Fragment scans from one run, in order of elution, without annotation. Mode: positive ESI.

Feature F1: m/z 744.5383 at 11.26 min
#MZ  Relative intensity
82.072  0.02
140.157  0.02
164.008  0.08
213.078  0.03
251.090  0.04
253.106  0.03
269.101  0.06
280.151  0.03
289.132  0.04
290.139  0.03
305.175  0.02
306.177  0.02
308.144  0.11
309.148  0.03
343.321  0.02
460.264  0.03
554.409  0.02
570.382  0.02
572.391  0.03
573.395  0.03
599.503  0.02
600.496  0.03
603.545  0.02
630.399  0.02
632.415  0.07
634.447  0.03
683.509  0.03
684.519  0.10
685.519  0.07
686.505  0.03
687.472  0.04
688.509  0.06
697.461  0.03
741.491  0.04
742.524  0.19
744.537  1.00

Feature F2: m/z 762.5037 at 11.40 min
#MZ  Relative intensity
118.094  0.19
152.071  0.17
159.135  0.17
162.050  0.18
171.098  0.21
181.093  0.18
200.120  0.45
206.149  0.16
215.145  0.18
218.915  0.18
226.952  0.16
233.170  0.19
264.181  0.17
270.984  0.23
277.178  0.21
283.261  0.17
286.953  0.18
287.182  0.17
288.195  0.17
289.190  0.19
329.117  0.16
362.934  0.16
420.280  0.16
429.087  0.18
493.020  0.21
519.013  0.16
625.987  0.16
628.826  0.17
691.264  0.16
718.408  0.17
720.448  0.20
723.108  0.16
758.511  0.25
760.499  0.70
760.595  0.16
762.499  1.00

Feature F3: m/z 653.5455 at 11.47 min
#MZ  Relative intensity
133.087  0.14
136.996  0.12
158.022  0.11
158.963  0.10
162.053  0.11
165.114  0.12
176.066  0.15
190.089  0.14
192.145  0.11
192.167  0.11
221.134  0.12
252.884  0.15
264.124  1.00
265.127  0.14
280.118  0.11
282.130  0.21
282.275  0.14
283.201  0.11
291.199  0.12
294.069  0.13
298.043  0.11
304.121  0.11
309.217  0.13
327.338  0.14
329.099  0.10
336.928  0.11
355.067  0.11
381.062  0.11
399.328  0.13
417.290  0.11
432.240  0.24
515.415  0.13
545.372  0.13
546.384  0.11
573.544  0.14
607.388  0.12

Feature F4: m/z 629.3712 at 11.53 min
#MZ  Relative intensity
90.979  0.05
135.023  0.04
155.961  0.05
158.962  0.04
175.034  0.04
176.040  0.06
176.064  0.05
183.777  0.04
216.923  0.04
222.973  0.06
262.130  0.04
286.983  0.04
287.977  0.04
291.880  0.04
300.257  0.04
310.028  0.04
328.172  0.04
336.952  0.04
348.170  0.04
357.125  0.07
357.167  0.05
371.180  0.04
408.202  0.04
417.797  0.04
438.077  0.04
497.293  0.04
516.330  0.04
544.382  0.04
561.414  0.05
561.480  0.04
585.386  0.05
613.983  0.04
626.320  0.04
627.320  0.05
627.355  0.04
629.372  1.00

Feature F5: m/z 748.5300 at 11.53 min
#MZ  Relative intensity
134.027  0.12
144.117  0.09
182.083  0.11
195.004  0.09
195.040  0.10
210.075  0.10
243.178  0.09
251.087  0.09
253.965  0.09
268.812  0.10
288.220  0.09
298.980  0.13
307.848  0.10
310.165  0.10
320.141  0.12
358.942  0.10
373.258  0.11
383.973  0.09
414.213  0.10
445.859  0.10
481.318  0.10
537.341  0.13
554.419  0.10
633.414  0.10
666.528  0.19
686.505  0.10
688.510  0.38
689.509  0.13
690.636  0.09
702.391  0.24
709.380  0.16
711.007  0.10
711.380  0.19
745.543  0.17
746.543  0.11
748.530  1.00

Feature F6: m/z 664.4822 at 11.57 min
#MZ  Relative intensity
129.099  0.25
134.020  0.30
159.971  0.16
162.055  0.21
216.924  0.45
218.916  0.24
225.081  0.33
226.086  0.19
226.952  0.39
228.096  0.19
232.192  0.24
252.962  0.19
254.872  0.17
264.928  0.19
280.121  0.19
281.994  0.18
332.983  0.20
377.199  0.19
387.088  0.18
398.985  0.19
401.013  0.24
455.095  0.22
460.864  0.20
467.416  0.17
480.207  0.27
485.379  0.18
514.719  0.19
551.353  0.19
554.362  0.22
601.443  0.30
603.400  0.18
628.900  0.25
629.369  0.23
661.466  1.00
662.470  0.51
664.481  0.69

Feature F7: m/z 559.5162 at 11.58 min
#MZ  Relative intensity
146.168  0.09
158.957  0.07
160.112  0.07
162.050  0.08
176.061  0.08
176.906  0.07
179.100  0.08
189.007  0.07
203.081  0.08
211.064  0.06
216.925  0.20
226.952  0.06
227.955  0.07
243.945  0.07
268.816  0.07
271.131  0.08
337.165  0.07
371.226  0.07
384.145  0.07
398.744  0.07
402.998  0.08
405.132  0.07
449.281  0.12
449.350  0.08
457.265  0.06
466.274  0.07
468.767  0.09
472.338  0.06
491.234  0.07
513.381  0.08
515.320  0.09
521.393  0.06
536.351  0.06
557.482  0.06
559.518  1.00

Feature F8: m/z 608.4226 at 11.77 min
#MZ  Relative intensity
106.974  0.11
176.102  0.05
203.127  0.08
209.193  0.06
235.217  0.08
281.302  0.05
283.279  0.08
310.314  0.06
354.327  0.04
399.234  0.06
411.235  0.06
433.271  0.09
443.284  0.06
449.825  0.06
453.031  0.05
466.543  0.05
482.286  0.05
483.491  0.05
487.315  0.05
521.682  0.07
533.329  0.05
538.622  0.05
564.380  0.04
582.526  0.05
588.906  0.05
592.389  0.05
593.866  0.07
594.530  0.07
605.382  0.07
605.424  0.06
605.466  0.04
606.398  0.07
606.652  0.04
608.425  1.00

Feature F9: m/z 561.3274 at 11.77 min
#MZ  Relative intensity
139.071  0.20
255.017  0.12
282.281  0.12
283.159  0.14
327.352  0.10
421.367  0.17
425.027  0.09
443.678  0.07
457.285  0.11
470.325  0.06
470.389  0.12
480.842  0.22
503.304  0.07
506.421  0.18
508.055  0.07
513.343  0.11
515.315  0.08
517.359  0.11
517.504  0.13
518.201  0.08
558.314  0.09
558.450  0.07
558.723  0.10
559.136  0.09
559.383  1.00
559.534  0.10
561.326  0.67

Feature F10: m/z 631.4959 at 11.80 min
#MZ  Relative intensity
46.940  0.14
125.137  0.17
158.962  0.26
362.182  0.09
378.740  0.10
409.220  0.18
418.247  0.16
419.267  0.12
425.172  0.12
426.247  0.09
466.279  0.17
474.137  0.13
474.313  0.95
475.315  0.24
475.380  0.14
476.321  0.12
505.314  0.18
530.377  1.00
530.452  0.13
531.378  0.60
532.390  0.17
558.161  0.10
585.391  0.12
586.434  0.39
587.394  0.12
587.439  0.49
588.459  0.24
592.454  0.13
619.410  0.10
628.457  0.17
628.756  0.16
629.423  0.12
629.499  0.12
629.549  0.09
629.787  0.15
631.500  0.10

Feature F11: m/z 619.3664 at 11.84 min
#MZ  Relative intensity
176.064  0.27
233.178  0.17
254.895  0.09
308.309  0.15
309.340  0.13
331.216  0.09
335.270  0.15
354.262  0.10
387.249  0.07
404.245  0.10
406.839  0.13
426.301  0.15
434.989  0.09
457.279  0.09
466.876  0.15
474.315  0.21
489.290  0.12
489.378  0.12
524.267  0.14
535.459  0.08
560.997  0.07
573.344  0.11
573.382  0.11
580.520  0.10
598.421  0.06
604.422  0.11
614.572  0.11
616.584  0.12
617.404  0.10
617.442  0.16
617.584  0.16
617.863  0.10
619.366  1.00

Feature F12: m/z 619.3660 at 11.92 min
#MZ  Relative intensity
90.977  0.09
104.007  0.08
117.091  0.11
135.007  0.09
135.120  0.09
144.077  0.09
144.992  0.08
154.085  0.08
176.068  0.11
186.143  0.08
230.978  0.10
243.953  0.09
246.937  0.10
263.200  0.09
285.816  0.08
292.196  0.08
310.301  0.09
311.282  0.09
323.071  0.09
330.886  0.11
358.148  0.08
383.295  0.09
402.188  0.09
406.966  0.09
409.259  0.09
411.176  0.08
453.214  0.10
459.264  0.08
467.304  0.10
479.014  0.08
528.516  0.09
560.374  0.08
573.371  0.19
574.361  0.13
617.588  0.13
619.361  1.00

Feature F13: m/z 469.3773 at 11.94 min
#MZ  Relative intensity
87.046  0.35
104.968  0.37
107.084  0.37
120.085  0.30
131.045  0.17
135.002  0.34
139.112  0.30
148.942  0.28
156.140  0.29
162.995  0.61
176.061  0.31
180.996  0.41
184.885  0.28
200.944  0.26
203.052  0.28
213.009  0.27
221.921  0.28
226.954  0.37
241.219  0.28
252.873  0.44
255.234  0.26
287.171  0.44
287.212  0.32
288.180  0.34
347.125  0.21
353.222  0.28
355.073  0.28
385.380  0.37
397.319  0.25
423.349  0.30
450.336  0.21
466.355  0.23
466.531  0.17
467.343  0.54
467.798  0.21
469.381  1.00

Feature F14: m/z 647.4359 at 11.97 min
#MZ  Relative intensity
87.042  0.16
90.986  0.13
115.074  0.12
118.842  0.15
134.089  0.12
157.120  0.14
162.051  0.16
183.936  0.12
185.116  0.14
189.163  0.15
208.014  0.16
216.922  0.13
226.955  0.15
233.071  0.12
242.289  0.14
270.823  0.12
288.944  0.13
298.029  0.13
309.185  0.12
322.207  0.14
356.070  0.15
373.977  0.13
377.128  0.14
387.001  0.12
535.337  0.21
535.407  0.12
569.004  0.12
589.451  0.13
592.382  0.12
602.330  0.14
608.417  1.00
609.419  0.43
610.436  0.14
645.405  0.21
645.477  0.15
647.434  0.54

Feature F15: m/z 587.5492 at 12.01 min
#MZ  Relative intensity
82.948  0.11
158.960  0.08
160.030  0.06
162.053  0.16
162.101  0.09
176.066  0.09
177.132  0.07
200.960  0.08
216.928  0.10
219.173  0.10
226.955  0.08
230.005  0.07
234.135  0.07
252.123  0.07
267.066  0.06
284.991  0.08
301.006  0.07
336.935  0.07
363.182  0.08
381.000  0.07
415.239  0.08
418.257  0.08
427.246  0.10
444.263  0.07
461.335  0.09
468.489  0.10
474.311  0.17
475.315  0.12
478.320  0.07
514.405  0.07
529.453  0.08
530.394  0.07
569.277  0.07
584.705  0.07
585.340  0.14
587.548  1.00

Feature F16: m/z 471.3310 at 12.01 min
#MZ  Relative intensity
90.975  0.15
111.006  0.13
160.035  0.13
170.089  0.15
176.041  0.11
176.066  0.38
184.904  0.19
218.929  0.10
222.885  0.12
223.898  0.07
238.901  0.13
243.945  0.15
268.136  0.06
268.996  0.12
269.825  0.16
270.972  0.10
275.107  0.16
279.068  0.09
290.833  0.09
298.102  0.12
334.972  0.19
339.161  0.09
348.918  0.15
391.285  0.07
426.318  0.10
429.282  0.10
454.448  0.06
469.326  0.16
469.396  0.04
469.453  0.16
471.328  1.00

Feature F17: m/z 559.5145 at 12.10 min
#MZ  Relative intensity
82.945  0.10
90.980  0.22
113.913  0.12
158.960  0.09
162.051  0.11
169.004  0.09
176.067  0.15
184.887  0.10
186.890  0.13
200.956  0.10
216.921  0.24
217.923  0.10
218.919  0.21
226.950  0.17
243.287  0.13
269.827  0.10
312.041  0.12
326.188  0.10
348.274  0.10
352.151  0.10
375.185  0.17
425.996  0.11
437.200  0.10
457.268  0.09
498.664  0.13
513.354  0.11
515.317  0.20
515.414  0.17
516.323  0.20
517.338  0.14
519.352  0.09
521.379  0.19
556.588  0.10
557.442  0.18
557.487  0.17
559.516  1.00

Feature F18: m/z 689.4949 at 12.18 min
#MZ  Relative intensity
95.086  0.10
135.118  0.12
177.113  0.10
193.083  0.10
216.939  0.23
226.945  0.11
230.982  0.12
252.969  0.12
253.118  0.10
259.947  0.10
280.285  0.11
286.856  0.10
296.227  0.11
303.227  0.09
323.140  0.18
328.840  0.10
354.057  0.10
361.952  0.14
369.146  0.10
386.303  0.13
422.035  0.13
465.280  0.09
482.376  0.09
483.276  0.10
549.480  0.09
551.492  0.21
577.376  0.32
578.369  0.16
579.367  0.11
621.213  0.11
625.283  0.10
686.444  0.11
686.768  0.09
687.461  0.11
687.664  0.12
689.495  1.00

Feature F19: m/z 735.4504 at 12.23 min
#MZ  Relative intensity
111.116  0.13
120.963  0.29
151.141  0.15
158.014  0.12
158.962  0.12
164.006  0.24
167.976  0.16
226.950  0.20
260.158  0.14
265.164  0.11
274.177  0.11
300.263  0.11
301.204  0.13
313.038  0.13
327.992  0.12
362.930  0.14
392.882  0.12
403.009  0.15
404.012  0.11
414.200  0.12
430.925  0.11
431.982  0.15
437.216  0.11
462.880  0.12
466.874  0.15
494.999  0.11
499.947  0.11
506.954  0.11
512.875  0.13
535.011  0.11
544.335  0.14
575.507  0.11
664.987  0.15
677.445  0.11
733.535  0.16
735.447  1.00

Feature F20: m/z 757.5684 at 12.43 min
#MZ  Relative intensity
80.947  0.08
90.977  0.10
148.937  0.08
158.964  0.12
167.052  0.09
184.077  0.12
186.122  0.08
207.129  0.08
229.151  0.08
281.061  0.10
299.062  0.16
300.064  0.08
352.894  0.08
355.065  0.11
356.073  0.11
359.028  0.09
360.028  0.08
371.165  0.09
383.222  0.10
388.909  0.08
422.970  0.08
431.083  0.09
461.270  0.10
478.001  0.08
503.047  0.09
503.114  0.14
522.928  0.08
545.371  0.08
572.406  0.10
582.355  0.09
617.966  0.10
645.450  0.16
647.451  0.10
691.503  0.10
714.420  0.11
757.568  1.00

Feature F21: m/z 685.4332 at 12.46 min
#MZ  Relative intensity
58.963  0.28
80.945  0.25
116.902  0.31
145.102  0.26
151.077  0.56
175.041  0.34
176.069  0.23
200.953  0.22
204.069  0.30
211.197  0.27
221.045  0.63
222.057  0.29
226.948  0.24
239.047  0.26
241.071  0.26
259.079  0.24
283.833  0.26
295.119  0.27
299.147  0.22
312.045  0.23
351.182  0.26
361.304  0.30
369.188  0.39
391.178  0.28
416.888  0.27
433.013  0.24
465.245  0.26
517.207  0.22
577.372  0.50
577.468  0.39
606.730  0.24
620.513  0.26
627.077  0.22
661.477  0.25
683.429  0.53
685.437  1.00

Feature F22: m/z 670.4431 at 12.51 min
#MZ  Relative intensity
90.981  0.25
99.081  0.24
117.092  0.22
118.111  0.20
121.103  0.18
128.069  0.17
132.989  0.16
135.004  0.23
186.122  0.23
200.131  0.23
226.951  0.37
235.072  0.16
241.069  0.23
243.082  0.16
244.927  0.24
255.987  0.18
288.190  0.19
295.116  0.22
298.970  0.26
310.967  0.16
319.217  0.22
360.953  0.18
369.176  0.28
392.252  0.24
410.769  0.16
411.059  0.17
453.176  0.27
468.988  0.19
487.308  0.16
509.398  0.16
597.535  0.18
649.425  0.17
667.035  0.34
668.196  0.16
668.488  0.29
670.445  1.00

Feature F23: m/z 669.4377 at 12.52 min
#MZ  Relative intensity
87.046  0.09
106.965  0.07
113.068  0.06
134.013  0.06
158.964  0.13
159.964  0.06
162.049  0.09
174.181  0.08
177.113  0.06
190.969  0.07
226.952  0.21
236.990  0.06
264.848  0.10
298.926  0.08
329.247  0.07
343.001  0.06
367.071  0.06
373.006  0.07
378.915  0.07
445.012  0.06
464.902  0.06
468.974  0.06
485.305  0.06
496.323  0.06
519.602  0.07
538.813  0.06
540.974  0.06
556.457  0.06
599.242  0.07
611.214  0.08
618.030  0.09
648.435  0.07
653.027  0.05
667.479  0.09
667.594  0.09
669.441  1.00

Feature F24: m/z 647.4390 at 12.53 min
#MZ  Relative intensity
80.947  0.12
115.074  0.24
117.092  0.14
157.106  0.12
186.127  0.13
190.967  0.15
203.126  0.13
206.898  0.14
208.953  0.12
215.145  0.15
226.951  0.29
229.143  0.17
247.826  0.18
273.168  0.14
306.211  0.18
311.002  0.21
319.203  0.12
344.342  0.16
359.207  0.16
362.935  0.12
373.132  0.13
380.239  0.14
394.231  0.16
437.126  0.12
467.004  0.12
481.302  0.15
524.858  0.13
533.312  0.12
535.334  0.17
564.987  0.15
591.391  1.00
592.400  0.24
593.393  0.24
606.936  0.13
625.411  0.13
645.469  0.17

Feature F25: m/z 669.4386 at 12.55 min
#MZ  Relative intensity
87.042  0.11
90.979  0.06
95.087  0.07
102.092  0.09
128.069  0.07
145.903  0.06
162.998  0.08
175.168  0.07
176.035  0.07
176.075  0.07
213.082  0.09
218.922  0.07
226.949  0.25
243.228  0.07
246.095  0.07
262.942  0.09
270.976  0.07
283.260  0.08
311.002  0.06
324.886  0.07
354.105  0.09
366.979  0.07
375.987  0.06
397.217  0.07
436.951  0.07
463.013  0.08
498.283  0.08
570.448  0.07
599.038  0.08
623.950  0.07
642.654  0.07
648.761  0.07
655.768  0.07
666.774  0.09
667.482  0.08
669.439  1.00

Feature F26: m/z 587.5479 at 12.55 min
#MZ  Relative intensity
80.949  0.10
90.979  0.08
135.005  0.10
142.939  0.07
148.930  0.09
158.964  0.07
161.032  0.12
162.050  0.10
163.000  0.09
174.062  0.12
175.000  0.09
175.037  0.10
176.064  0.17
216.922  0.11
218.079  0.09
225.892  0.08
242.296  0.12
244.836  0.08
252.883  0.12
252.962  0.10
256.904  0.08
289.190  0.09
294.935  0.07
319.001  0.07
359.210  0.10
380.995  0.08
385.115  0.07
460.339  0.10
486.817  0.09
505.037  0.08
519.262  0.09
550.555  0.09
585.461  0.21
585.509  0.07
585.543  0.10
587.547  1.00

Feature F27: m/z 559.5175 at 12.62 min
#MZ  Relative intensity
134.023  0.12
136.055  0.11
140.902  0.11
158.969  0.16
162.049  0.13
175.037  0.13
200.951  0.11
209.117  0.11
216.921  0.37
217.933  0.12
226.952  0.31
232.899  0.13
252.972  0.15
265.065  0.12
287.988  0.11
298.027  0.21
329.157  0.16
336.928  0.15
337.172  0.14
355.086  0.15
356.079  0.15
356.147  0.15
397.230  0.17
406.218  0.13
411.145  0.11
441.385  0.14
446.932  0.12
461.241  0.14
493.225  0.13
501.929  0.15
503.427  0.11
506.352  0.11
518.127  0.11
530.302  0.18
554.696  0.14
559.517  1.00

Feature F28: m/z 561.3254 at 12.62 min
#MZ  Relative intensity
132.987  0.10
135.005  0.11
150.975  0.09
158.962  0.11
162.054  0.12
164.923  0.07
167.095  0.07
175.036  0.08
183.065  0.08
184.893  0.12
189.101  0.08
191.022  0.09
202.170  0.09
220.201  0.09
226.951  0.08
244.843  0.07
282.278  0.18
310.319  0.10
329.161  0.13
360.191  0.08
457.277  0.09
467.297  0.11
493.101  0.08
503.306  0.09
515.325  0.16
516.320  0.10
518.357  0.08
521.362  0.09
552.540  0.08
558.237  0.09
558.472  0.08
559.377  0.30
559.459  0.08
559.520  1.00
559.633  0.08
561.325  0.37

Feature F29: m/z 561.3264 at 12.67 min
#MZ  Relative intensity
90.975  0.10
128.103  0.12
135.002  0.11
155.992  0.12
170.019  0.12
176.064  0.20
190.923  0.13
206.958  0.12
218.047  0.12
223.072  0.15
226.951  0.14
242.284  0.11
282.285  0.10
286.981  0.11
287.162  0.10
293.050  0.11
296.946  0.14
308.292  0.13
348.988  0.18
354.843  0.10
357.138  0.13
390.758  0.10
415.915  0.10
419.283  0.11
422.971  0.11
439.370  0.10
457.283  0.15
469.298  0.10
480.365  0.10
493.229  0.12
515.317  0.32
516.320  0.10
559.378  1.00
559.516  0.80
559.593  0.16
561.321  0.94

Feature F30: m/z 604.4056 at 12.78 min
#MZ  Relative intensity
195.098  0.11
199.128  0.19
255.097  0.14
277.211  0.14
309.129  0.16
323.357  0.10
324.907  0.12
353.226  0.09
372.211  0.17
373.812  0.08
411.112  0.13
467.206  0.15
473.327  0.07
475.335  0.08
487.202  0.13
491.340  0.10
536.062  0.13
537.394  1.00
537.461  0.17
538.398  0.38
538.687  0.07
557.404  0.16
561.259  0.14
561.306  0.17
563.112  0.11
601.429  0.11
601.599  0.08
602.526  0.09
604.411  0.25

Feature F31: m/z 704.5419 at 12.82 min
#MZ  Relative intensity
151.980  0.23
157.123  0.24
173.156  0.26
181.090  0.34
181.829  0.25
181.939  0.33
190.125  0.32
191.032  0.42
221.125  0.25
245.118  0.55
263.145  0.25
281.139  0.57
286.141  1.00
304.154  0.55
305.150  0.61
315.160  0.34
322.168  0.92
323.160  0.45
325.201  0.28
333.157  0.26
350.155  0.53
351.155  0.27
368.164  0.26
426.751  0.31
433.728  0.25
434.290  0.38
435.332  0.30
458.413  0.24
462.287  0.77
463.306  0.34
467.369  0.34
479.277  0.29
481.288  0.28
546.417  0.48
592.416  0.34
645.508  0.27

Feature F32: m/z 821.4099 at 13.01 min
#MZ  Relative intensity
70.941  0.05
143.072  0.07
156.141  0.04
158.022  0.05
158.112  0.06
158.965  0.08
162.055  0.07
184.885  0.05
203.126  0.05
216.918  0.05
222.879  0.04
226.951  0.13
279.104  0.05
282.967  0.06
331.230  0.09
356.060  0.05
394.259  0.05
443.429  0.06
480.857  0.07
522.652  0.06
540.392  0.04
593.607  0.05
645.900  0.05
646.395  0.06
650.561  0.05
663.463  0.05
669.029  0.05
673.789  0.09
684.867  0.05
685.435  1.00
685.811  0.07
686.436  0.61
686.944  0.07
687.446  0.20
763.487  0.04
764.517  0.05

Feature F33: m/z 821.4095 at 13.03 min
#MZ  Relative intensity
87.046  0.05
150.965  0.06
156.098  0.04
158.960  0.08
164.121  0.05
176.069  0.05
186.119  0.05
203.123  0.05
229.145  0.05
493.086  0.04
683.248  0.05
685.433  1.00
686.439  0.43
687.437  0.16
689.900  0.04

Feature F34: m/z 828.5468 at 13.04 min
#MZ  Relative intensity
124.087  0.24
131.033  0.15
163.109  0.19
164.083  0.10
164.119  0.14
165.112  0.66
166.097  1.00
167.089  0.28
167.123  0.11
168.122  0.15
184.884  0.11
193.132  0.15
233.168  0.08
371.245  0.13
384.074  0.12
393.355  0.08
439.435  0.10
537.416  0.10
551.314  0.10
607.398  0.14
608.412  0.15
618.524  0.09
659.126  0.10
663.470  0.16
664.461  0.11
665.454  0.14
685.447  0.23
685.526  0.13
686.416  0.09
688.428  0.14
689.545  0.10
701.421  0.10
722.963  0.14
760.482  0.12
762.493  0.24
763.519  0.12

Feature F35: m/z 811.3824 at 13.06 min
#MZ  Relative intensity
87.055  0.10
117.092  0.09
144.084  0.08
146.057  0.10
148.099  0.18
149.080  0.08
149.105  0.08
150.123  0.08
151.141  0.07
175.129  0.07
177.118  0.11
216.927  0.08
226.946  0.07
234.908  0.10
334.898  0.10
335.170  0.09
495.274  0.10
591.355  0.07
597.885  0.06
663.180  0.06
663.502  0.06
667.312  0.06
671.313  0.08
685.436  1.00
685.519  0.16
685.719  0.08
686.073  0.07
686.433  0.22
686.509  0.08
687.375  0.11
687.443  0.06
696.594  0.07
699.299  0.08
750.948  0.07
768.961  0.07
808.502  0.08

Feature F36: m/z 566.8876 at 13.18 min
#MZ  Relative intensity
63.970  0.11
87.040  0.10
90.979  0.29
148.034  0.10
158.965  1.00
163.003  0.06
166.184  0.06
176.064  0.13
184.888  0.14
208.947  0.15
216.910  0.05
226.953  0.72
227.962  0.10
228.956  0.08
229.040  0.08
256.131  0.08
282.279  0.18
285.289  0.07
294.946  0.09
297.923  0.08
299.930  0.11
311.287  0.08
312.333  0.15
314.353  0.07
324.267  0.16
362.916  0.08
475.281  0.05
528.691  0.06
563.321  0.05
563.396  0.12
563.618  0.15
564.340  0.09

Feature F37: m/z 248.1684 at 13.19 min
#MZ  Relative intensity
68.929  0.06
83.059  0.13
88.933  0.07
107.059  0.17
120.086  0.11
123.082  0.10
124.086  1.00
125.094  0.11
148.087  0.30
149.091  0.11
159.080  0.11
165.122  0.09
175.061  0.07
206.141  0.07
219.105  0.06
246.151  0.14

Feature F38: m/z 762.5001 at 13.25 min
#MZ  Relative intensity
89.064  0.13
91.111  0.11
98.891  0.11
101.072  0.25
107.965  0.12
124.041  0.15
148.930  0.11
164.012  0.20
167.978  0.16
187.026  0.11
216.924  0.17
226.952  0.23
247.119  0.19
256.877  0.10
268.904  0.10
284.037  0.15
301.214  0.22
302.794  0.14
310.841  0.13
327.222  0.15
327.287  0.17
336.741  0.10
368.805  0.10
376.276  0.10
378.821  0.11
379.933  0.10
386.970  0.13
387.021  0.12
475.830  0.11
489.064  0.11
506.257  0.16
720.773  0.10
724.926  0.10
745.065  0.11
760.483  0.14
762.504  1.00

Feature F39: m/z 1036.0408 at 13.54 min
#MZ  Relative intensity
115.037  0.21
140.914  0.09
276.940  0.10
292.880  0.10
292.921  0.12
294.938  0.10
294.979  0.08
295.939  0.09
297.940  0.08
298.963  0.12
316.004  0.10
324.975  0.09
328.994  0.12
349.202  0.09
358.920  0.09
362.882  0.10
411.862  0.09
483.178  0.08
562.763  0.13
775.746  0.13
776.200  0.16
793.229  0.20
828.687  0.10
857.617  0.10
878.986  0.10
879.652  0.14
883.991  0.14
914.722  0.11
916.201  0.10
921.993  0.08
943.991  1.00
944.998  0.37
945.986  0.09
960.579  0.11
988.086  0.12
1005.622  0.13

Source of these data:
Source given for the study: Homo sapiens
Acquired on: maXis
Preparation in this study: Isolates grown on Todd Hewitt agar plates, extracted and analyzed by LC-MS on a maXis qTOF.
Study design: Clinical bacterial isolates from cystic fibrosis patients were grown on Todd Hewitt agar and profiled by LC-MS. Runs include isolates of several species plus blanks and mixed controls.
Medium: Todd Hewitt agar
Material: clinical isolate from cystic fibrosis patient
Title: CF Strains Todd Hewitt Agar
Tags: Cystic fibrosis, bacterial isolates
Repository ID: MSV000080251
